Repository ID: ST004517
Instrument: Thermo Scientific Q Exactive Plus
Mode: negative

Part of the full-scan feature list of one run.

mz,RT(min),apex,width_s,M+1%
442.1393,12.66,1.5e5,3,-
379.1439,12.66,1.2e5,3,-
617.2946,12.66,1.1e5,6,31
493.1368,12.66,1.1e5,2,-
509.3471,12.66,7.3e4,7,32
195.1393,12.67,4.2e5,3,-
424.2474,12.67,3.2e5,3,22
265.1812,12.67,1.2e5,3,-
307.1167,12.67,1.1e5,3,-
445.2963,12.67,1.0e5,3,-
263.1656,12.67,8.8e4,3,-
487.3434,12.69,4.0e5,4,29
533.3489,12.69,2.7e5,4,31
431.2806,12.69,2.0e5,3,-
337.2389,12.69,1.4e5,3,-
522.3266,12.69,9.2e4,4,-
425.1186,12.70,4.5e5,3,-
643.4278,12.70,1.1e5,6,37
571.1143,12.71,3.8e5,2,21
535.2004,12.71,1.9e5,3,31
525.2450,12.71,7.6e4,3,-
249.1134,12.71,7.4e4,3,-
389.2696,12.72,2.9e5,3,21
457.2576,12.72,2.4e5,3,27
570.0969,12.72,1.7e5,5,-
461.1018,12.72,1.6e5,2,-
566.1244,12.72,1.4e5,5,-
575.1087,12.72,1.3e5,3,-
544.1037,12.72,1.2e5,3,-
482.1115,12.72,8.7e4,3,-
395.1901,12.72,7.5e4,3,-
387.1791,12.72,5.5e5,2,20
803.4975,12.72,5.1e5,2,52
476.1927,12.72,3.3e5,3,25
511.3050,12.72,2.5e5,12,26
287.2230,12.72,2.1e5,3,-
321.2075,12.72,2.0e5,3,-
271.1917,12.72,2.0e5,2,-
660.4176,12.72,1.6e5,3,42
129.9759,12.72,1.4e5,27,-
349.1659,12.72,1.3e5,2,-
551.3050,12.72,1.3e5,3,34
419.1164,12.72,9.8e4,2,-
614.1198,12.72,9.1e4,2,-
426.1900,12.72,9.0e4,2,-
592.1182,12.72,8.5e4,4,-
567.3908,12.72,7.5e4,53,-
283.1917,12.72,7.4e4,4,-
311.2232,12.73,3.9e5,7,20
511.0962,12.73,3.2e5,4,16
430.2269,12.73,3.1e5,2,-
84.0077,12.73,2.6e5,4,-
521.3490,12.73,2.2e5,57,-
550.1072,12.73,2.0e5,2,-
497.1031,12.73,1.7e5,2,-
485.1030,12.73,1.7e5,3,-
503.3383,12.73,1.3e5,10,30
537.3440,12.73,1.3e5,42,33
524.1139,12.73,1.3e5,2,-
408.2064,12.73,1.3e5,2,-
355.2127,12.73,1.2e5,4,-
413.1981,12.73,1.0e5,4,-
80.0118,12.73,9.5e4,5,-
528.0866,12.73,8.8e4,4,-
785.1957,12.73,8.3e4,4,57
554.1249,12.73,7.3e4,2,-
398.2548,12.74,7.7e5,3,25
124.0017,12.74,6.5e5,21,-
381.2261,12.74,3.4e5,3,21
376.2343,12.74,3.0e5,3,-
191.0077,12.74,2.8e5,22,-
168.9869,12.74,2.7e5,21,-
420.2372,12.74,2.3e5,3,-
363.2179,12.74,1.5e5,3,-
271.0615,12.74,1.2e5,3,-
285.2074,12.74,1.2e5,4,-
349.2152,12.74,1.2e5,4,-
475.3067,12.74,1.2e5,45,-
564.3907,12.74,1.0e5,3,-
413.1634,12.74,9.2e4,3,-
293.1760,12.76,2.1e5,4,17
489.1309,12.77,8.4e5,3,17
545.1209,12.77,6.5e5,3,18
481.3540,12.77,6.1e5,4,31
528.1418,12.77,3.0e5,3,-
457.3327,12.77,2.9e5,5,34
224.0931,12.77,2.1e5,3,-
506.1211,12.77,1.7e5,3,-
799.6541,12.77,1.3e5,4,54
527.3413,12.77,1.1e5,5,38
360.2582,12.77,1.0e5,2,-
481.3173,12.77,9.4e4,3,-
476.3015,12.77,8.8e4,3,-
816.6450,12.77,8.5e4,4,51
449.3277,12.78,2.1e5,6,26
433.2598,12.78,1.9e5,3,-
829.2232,12.78,1.8e5,5,42
331.1919,12.78,1.1e5,7,-
447.3119,12.79,4.2e5,4,31
635.1264,12.79,1.8e5,3,-
763.1506,12.79,1.4e5,3,-
393.2500,12.79,1.4e5,3,-
341.1034,12.80,3.5e5,3,-
417.2651,12.80,2.4e5,3,-
215.1655,12.80,2.1e5,3,-
407.3283,12.80,1.7e5,3,-
406.2636,12.81,3.1e5,4,20
350.2375,12.81,2.1e5,3,-
469.2966,12.81,1.2e5,3,-
255.1971,12.81,7.8e4,5,-
535.3105,12.82,5.2e5,4,32
457.2580,12.82,1.8e5,3,26
451.3070,12.82,1.5e5,26,-
157.8723,12.82,1.2e5,14,-
474.2863,12.82,1.1e5,3,-
467.3376,12.82,9.8e4,3,-
394.2966,12.82,9.2e4,3,-
573.1818,12.82,7.9e4,4,36
608.1164,12.82,7.5e4,4,-
528.1419,12.84,7.0e5,3,20
571.1141,12.84,6.1e5,4,18
506.1211,12.84,3.8e5,3,17
315.2544,12.84,3.7e5,3,20
155.8743,12.84,2.5e5,25,-
266.1038,12.84,2.0e5,3,-
525.1143,12.84,1.4e5,3,-
557.1183,12.84,1.4e5,2,-
634.1096,12.84,9.5e4,4,-
540.3011,12.84,8.6e4,4,-
178.8807,12.84,7.8e4,7,-
479.1024,12.84,7.6e4,2,-
853.2094,12.84,7.4e4,2,-
345.2109,12.85,8.5e5,5,19
575.1091,12.85,2.9e5,4,15
471.3120,12.85,2.1e5,4,37
549.3451,12.85,1.6e5,3,36
614.1199,12.85,1.3e5,4,18
561.1156,12.85,9.0e4,2,-
592.0995,12.85,8.6e4,4,-
525.3260,12.85,7.5e4,6,28
549.1160,12.86,1.8e5,2,-
408.2523,12.86,1.5e5,4,-
588.1268,12.86,9.0e4,2,-
419.2808,12.86,5.0e5,3,28
300.1245,12.86,1.2e5,3,-
553.1438,12.88,8.2e5,2,20
592.1545,12.88,3.4e5,2,23
570.1339,12.88,2.2e5,2,-
413.1613,12.88,2.1e5,2,-
258.9161,12.88,1.6e5,41,-
875.2559,12.88,1.4e5,2,-
326.9036,12.88,1.1e5,22,-
697.1783,12.88,1.1e5,2,37
361.2390,12.88,1.0e5,5,22
472.3519,12.88,8.7e4,4,-
505.3543,12.90,4.0e5,3,33
463.1122,12.90,1.9e5,4,22
371.2445,12.90,7.3e4,2,-
496.2746,12.91,2.8e5,3,26
517.3168,12.91,1.9e5,7,-
507.1017,12.91,1.4e5,5,15
534.3444,12.91,1.2e5,3,36
387.2547,12.91,9.9e4,2,-
467.3376,12.91,8.5e4,3,-
288.2186,12.91,7.5e4,2,-
609.1335,12.92,2.4e5,3,21
243.1969,12.92,1.8e5,3,-
263.1657,12.92,1.4e5,3,-
505.1147,12.93,3.3e5,2,-
471.3485,12.93,2.9e5,5,-
401.1821,12.93,1.5e5,3,-
589.1269,12.93,9.0e4,3,-
563.1199,12.94,6.8e5,3,35
545.1215,12.94,1.5e5,5,-
592.1542,12.94,6.7e5,3,23
635.1263,12.94,4.4e5,4,22
570.1335,12.94,3.7e5,3,21
325.2023,12.94,2.7e5,3,-
185.9498,12.94,2.0e5,41,-
621.1306,12.94,1.6e5,3,-
445.2962,12.96,1.6e5,3,29
613.1282,12.96,1.2e5,2,-
151.9966,12.96,1.1e5,27,-
543.1147,12.96,7.3e4,3,-
333.2075,12.96,7.9e5,2,21
359.2232,12.96,1.3e5,2,-
487.1152,12.96,8.7e4,5,-
365.9144,12.96,7.5e4,20,-
419.2808,12.97,1.8e5,3,31
639.1215,12.97,1.7e5,4,-
180.9736,12.97,9.8e4,23,-
152.9783,12.97,9.4e4,21,-
248.9608,12.97,9.3e4,22,-
253.9374,12.97,9.1e4,20,-
360.1854,12.97,8.3e4,4,-
549.3455,12.98,7.4e4,3,-
537.3261,12.99,8.3e5,4,32
670.1421,12.99,1.8e5,2,41
692.1627,12.99,1.6e5,2,33
643.1228,12.99,9.7e4,2,-
564.3315,12.99,8.1e4,4,-
459.2733,13.00,7.9e5,3,26
489.1310,13.00,5.9e5,3,17
285.2075,13.00,3.1e5,3,-
673.1457,13.00,2.7e5,3,-
476.3020,13.00,2.6e5,3,-
571.1142,13.00,2.2e5,6,18
537.2163,13.00,1.7e5,3,27
528.1420,13.00,1.6e5,3,-
527.2608,13.00,1.3e5,3,-
498.2840,13.00,1.1e5,3,-
641.1230,13.00,7.5e4,3,-
313.2388,13.01,4.8e5,4,21
699.1388,13.01,2.9e5,4,21
337.2389,13.01,1.8e5,5,20
701.4698,13.01,1.4e5,6,38
457.3324,13.01,8.2e4,3,-
520.3647,13.02,4.3e5,3,35
243.1968,13.02,2.3e5,3,-
609.1336,13.02,2.0e5,5,-
233.0611,13.02,1.8e5,3,-
467.3378,13.02,1.7e5,3,-
498.3443,13.02,1.3e5,3,-
471.3253,13.02,1.3e5,3,-
405.2650,13.02,1.3e5,3,-
365.2700,13.02,9.8e4,3,-
404.2479,13.02,9.2e4,3,-
685.1437,13.02,8.9e4,4,-
656.1666,13.04,4.1e5,4,27
469.1083,13.04,4.0e5,2,-
634.1462,13.04,2.0e5,3,20
215.1655,13.04,1.7e5,2,-
485.3276,13.04,1.3e5,5,33
453.3228,13.04,1.2e5,17,30
703.1338,13.04,1.1e5,4,29
677.1405,13.04,1.1e5,2,-
575.1088,13.04,9.8e4,6,-
1144.9421,13.05,2.0e5,3,78
1166.9632,13.05,1.9e5,3,75
491.3381,13.05,1.8e5,7,-
539.3422,13.05,1.3e5,8,29
499.3099,13.05,1.3e5,5,29
551.1277,13.05,1.3e5,5,-
1117.9224,13.05,8.9e4,3,74
455.2419,13.06,3.0e5,6,23
476.2790,13.06,2.1e5,3,26
737.1580,13.06,1.6e5,4,28
763.1734,13.07,1.6e5,3,30
293.2125,13.07,1.2e5,5,-
409.3438,13.08,5.4e5,3,25
383.2420,13.08,2.5e5,4,-
1041.8959,13.09,6.1e5,3,72
313.0787,13.09,4.5e5,2,-
433.2961,13.09,4.4e5,4,25
564.3310,13.09,4.3e5,3,-
400.2706,13.09,3.9e5,3,-
1058.8873,13.09,3.2e5,4,-
635.1261,13.09,2.3e5,5,20
229.1446,13.09,1.5e5,3,-
467.3376,13.09,1.5e5,3,-
378.2499,13.09,1.3e5,4,-
543.1145,13.09,7.8e4,5,-
592.1540,13.10,6.4e5,4,18
720.1792,13.10,6.0e5,3,22
87.2895,13.10,4.5e5,2,-
523.3646,13.10,4.2e5,24,30
698.1575,13.10,3.9e5,3,-
707.5471,13.10,3.8e5,3,-
570.1336,13.10,3.3e5,3,-
422.2677,13.10,3.0e5,4,-
555.2996,13.10,2.9e5,3,36
497.2944,13.10,2.7e5,4,27
682.1717,13.10,2.1e5,4,-
483.2722,13.10,1.8e5,8,31
388.2529,13.10,1.8e5,2,-
109.3239,13.10,1.7e5,3,-
507.3134,13.10,1.7e5,6,36
614.3737,13.10,9.6e4,5,-
391.5349,13.10,9.4e4,4,-
229.1808,13.10,9.3e4,6,-
640.3889,13.10,8.6e4,5,-
509.2902,13.10,8.3e4,5,-
231.9319,13.12,7.3e5,14,-
491.2103,13.12,5.1e5,5,37
334.2060,13.12,4.3e5,3,27
84.0077,13.12,3.6e5,9,-
549.3802,13.12,2.3e5,6,-
827.6639,13.12,2.2e5,3,65
97.4396,13.12,2.1e5,3,-
169.0256,13.12,2.0e5,7,-
801.1942,13.12,1.9e5,3,-
97.8225,13.12,1.8e5,3,-
87.1764,13.12,1.7e5,3,-
419.2805,13.12,1.7e5,4,-
837.5441,13.12,1.7e5,3,33
551.3962,13.12,1.7e5,13,37
187.9420,13.12,1.7e5,7,-
532.2134,13.12,1.6e5,4,32
519.1299,13.12,1.4e5,3,-
796.5582,13.12,1.4e5,34,49
525.3809,13.12,1.3e5,15,-
527.3414,13.12,1.1e5,5,-
136.8629,13.12,1.1e5,5,-
391.0305,13.12,1.0e5,3,-
819.5796,13.12,1.0e5,3,-
639.1208,13.12,9.8e4,5,-
605.4428,13.12,9.2e4,5,-
436.9893,13.12,8.8e4,3,-
563.3364,13.12,8.7e4,5,-
531.2037,13.12,7.4e4,5,-
547.3647,13.12,7.3e4,14,-
550.1107,13.13,7.5e5,2,-
803.5678,13.13,4.5e5,3,62
457.2574,13.13,2.9e5,5,-
452.2651,13.13,2.7e5,3,-
309.2074,13.13,2.7e5,6,26
537.2163,13.13,2.4e5,5,24
471.3478,13.13,2.1e5,5,24
449.2440,13.13,2.1e5,4,30
827.1872,13.13,1.2e5,4,-
601.1079,13.13,1.2e5,2,-
507.3330,13.13,1.2e5,4,-
955.8182,13.13,1.1e5,2,-
371.2443,13.13,1.0e5,2,-
232.9316,13.13,9.0e4,7,-
873.5983,13.13,7.7e4,4,-
498.2838,13.14,6.9e5,6,30
527.2607,13.14,3.1e5,4,31
699.1378,13.14,2.3e5,4,30
477.3584,13.14,1.9e5,5,-
517.3535,13.14,1.6e5,5,-
392.2635,13.16,5.8e5,3,27
479.3379,13.16,4.6e5,11,32
443.3492,13.16,1.2e5,3,-
633.3794,13.16,1.2e5,7,42
566.2715,13.16,1.1e5,6,29
535.3104,13.17,8.2e5,5,32
656.1667,13.17,7.6e5,3,24
634.1459,13.17,3.9e5,3,-
745.1807,13.17,3.9e5,3,20
575.1200,13.17,3.5e5,2,-
433.3326,13.17,3.0e5,4,35
784.2145,13.17,1.6e5,3,-
455.3170,13.17,1.4e5,3,-
762.1925,13.17,1.0e5,3,-
865.2335,13.17,1.0e5,2,-
501.3217,13.17,9.9e4,4,-
685.1434,13.17,9.9e4,3,-
607.1271,13.17,8.7e4,7,-
531.1305,13.17,7.6e4,2,-
452.2787,13.18,5.2e5,2,22
323.2232,13.18,2.1e5,3,-
385.2391,13.18,8.4e4,3,-
431.2806,13.18,7.4e4,5,-
614.1233,13.19,5.1e5,3,-
277.1448,13.19,2.3e5,3,-
665.1206,13.19,1.2e5,2,-
333.1358,13.19,1.2e5,4,-
763.1725,13.19,1.1e5,6,34
587.1045,13.19,8.7e4,2,-
372.1468,13.19,8.2e4,4,-
349.2389,13.19,7.9e4,3,-
520.3648,13.21,2.3e5,3,31
499.3099,13.21,2.2e5,5,29
447.3119,13.21,1.5e5,5,26
540.3308,13.21,1.1e5,3,-
464.1601,13.22,4.0e5,3,28
425.1494,13.22,2.2e5,3,-
361.1332,13.22,1.6e5,3,-
155.8743,13.22,1.3e5,11,-
407.1386,13.22,1.2e5,3,-
415.2108,13.22,1.1e5,3,-
379.1438,13.22,8.3e4,3,-
800.6493,13.23,6.1e5,3,48
491.3381,13.23,3.7e5,4,31
720.1791,13.23,3.6e5,5,-
773.6295,13.23,3.0e5,3,48
851.6727,13.23,3.0e5,3,49
87.0731,13.23,2.4e5,3,-
517.3154,13.23,2.0e5,4,31
534.3440,13.23,1.5e5,4,30
87.1846,13.23,1.2e5,3,-
378.2323,13.23,9.3e4,4,-
890.6862,13.23,8.9e4,3,-
87.0716,13.23,8.5e4,3,-
419.2806,13.25,3.5e5,3,28
699.3812,13.25,3.0e5,3,37
827.1863,13.25,9.2e4,5,-
297.1532,13.26,7.8e5,14,17
190.9287,13.26,7.5e5,29,-
270.2078,13.26,7.4e5,4,-
700.1563,13.26,6.8e5,3,-
146.9387,13.26,4.0e5,29,-
311.2231,13.26,1.4e5,5,21
508.2742,13.26,1.2e5,4,25
469.2959,13.26,7.6e4,3,-
550.1108,13.27,1.9e5,5,-
185.9497,13.27,1.9e5,27,-
192.9290,13.27,1.4e5,29,-
258.9161,13.27,1.4e5,28,-
